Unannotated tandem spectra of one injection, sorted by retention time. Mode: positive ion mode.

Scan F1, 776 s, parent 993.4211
mz <- c(148.9259, 270.9857, 329.0279, 345.0239, 347.1976, 555.2233, 629.2349, 857.4464)
intensity <- c(998, 1302, 1219, 1102, 413, 3664, 1113, 9999)

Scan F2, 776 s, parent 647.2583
mz <- c(142.9389, 164.9208, 232.9084)
intensity <- c(2408, 9999, 3921)

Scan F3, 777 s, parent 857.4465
mz <- c(198.9655, 270.9859, 273.1798, 286.9801, 288.9971, 329.0280, 347.1963, 555.2220, 629.2380, 857.4470)
intensity <- c(355, 1424, 278, 268, 360, 2232, 646, 4655, 1788, 9999)

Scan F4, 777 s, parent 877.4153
mz <- c(134.1290, 198.9655, 242.9802, 270.9866, 293.1498, 329.0286, 347.1973, 575.1909, 587.3303, 629.2396, 640.4996, 877.4155)
intensity <- c(227, 982, 225, 1692, 284, 3938, 1160, 5527, 236, 2120, 282, 9999)

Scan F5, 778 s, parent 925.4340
mz <- c(270.9866, 329.0282, 347.1977, 555.2217, 629.2379, 857.4472)
intensity <- c(1123, 1759, 696, 3440, 1158, 9999)

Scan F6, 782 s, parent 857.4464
mz <- c(198.9647, 270.9861, 273.1806, 286.9808, 288.9966, 329.0280, 347.1970, 555.2220, 629.2385, 629.4092, 631.4267, 857.4470)
intensity <- c(384, 1672, 446, 274, 368, 2472, 749, 4724, 1700, 352, 534, 9999)

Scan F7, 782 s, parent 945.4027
mz <- c(270.9863, 293.1490, 329.0282, 347.1976, 575.1915, 629.2347, 877.4162)
intensity <- c(1310, 520, 2041, 485, 3750, 1564, 9999)

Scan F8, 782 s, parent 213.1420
mz <- c(129.0481, 131.0275, 145.0430, 147.0222, 179.1002, 195.1315, 197.1107, 213.1421)
intensity <- c(1925, 632, 3120, 257, 585, 1898, 977, 9999)

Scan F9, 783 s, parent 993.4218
mz <- c(148.9259, 270.9869, 329.0281, 345.0234, 555.2227, 629.2396, 857.4470)
intensity <- c(1257, 942, 1149, 1460, 4348, 1374, 9999)

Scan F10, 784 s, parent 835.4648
mz <- c(90.9770, 158.9645, 198.9749, 226.9523, 399.2505, 609.4501, 835.4558)
intensity <- c(1428, 1329, 769, 1421, 1576, 9999, 555)

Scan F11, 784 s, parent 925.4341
mz <- c(158.9640, 226.9530, 270.9863, 329.0281, 347.1974, 555.2222, 629.2380, 857.4471)
intensity <- c(600, 662, 840, 1523, 590, 3366, 1326, 9999)

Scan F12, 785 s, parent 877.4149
mz <- c(90.9768, 158.9641, 226.9520, 270.9861, 286.9828, 288.9986, 293.1494, 329.0279, 347.1979, 362.9260, 430.9159, 575.1914, 629.2372, 809.4312, 859.9745, 860.2324, 860.4913, 877.4148)
intensity <- c(1584, 1120, 1739, 1610, 195, 246, 217, 2296, 599, 166, 166, 3957, 2040, 488, 232, 254, 171, 9999)

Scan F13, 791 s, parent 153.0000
mz <- c(79.9967, 88.0044, 88.9525, 89.0021, 97.0097, 98.0074, 100.0144, 101.0115, 106.9630, 111.9685, 112.0180, 115.9643, 117.9596, 118.9676, 129.9791, 135.9703, 140.9756)
intensity <- c(418, 1249, 2763, 8495, 589, 4553, 1672, 960, 870, 9999, 1832, 453, 2420, 518, 5683, 1531, 983)

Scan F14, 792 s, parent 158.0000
mz <- c(78.9973, 97.0078, 106.9921, 111.9685, 125.0027, 148.0186)
intensity <- c(652, 4606, 3684, 404, 9999, 445)

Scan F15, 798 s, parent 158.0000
mz <- c(78.9973, 97.0078, 106.9921, 125.0027)
intensity <- c(677, 4487, 3759, 9999)

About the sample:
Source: Pseudo-nitzschia multiseries
Acquired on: Q-Exactive
Sample: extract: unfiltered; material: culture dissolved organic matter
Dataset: Pseudonitzschia Metabolomes
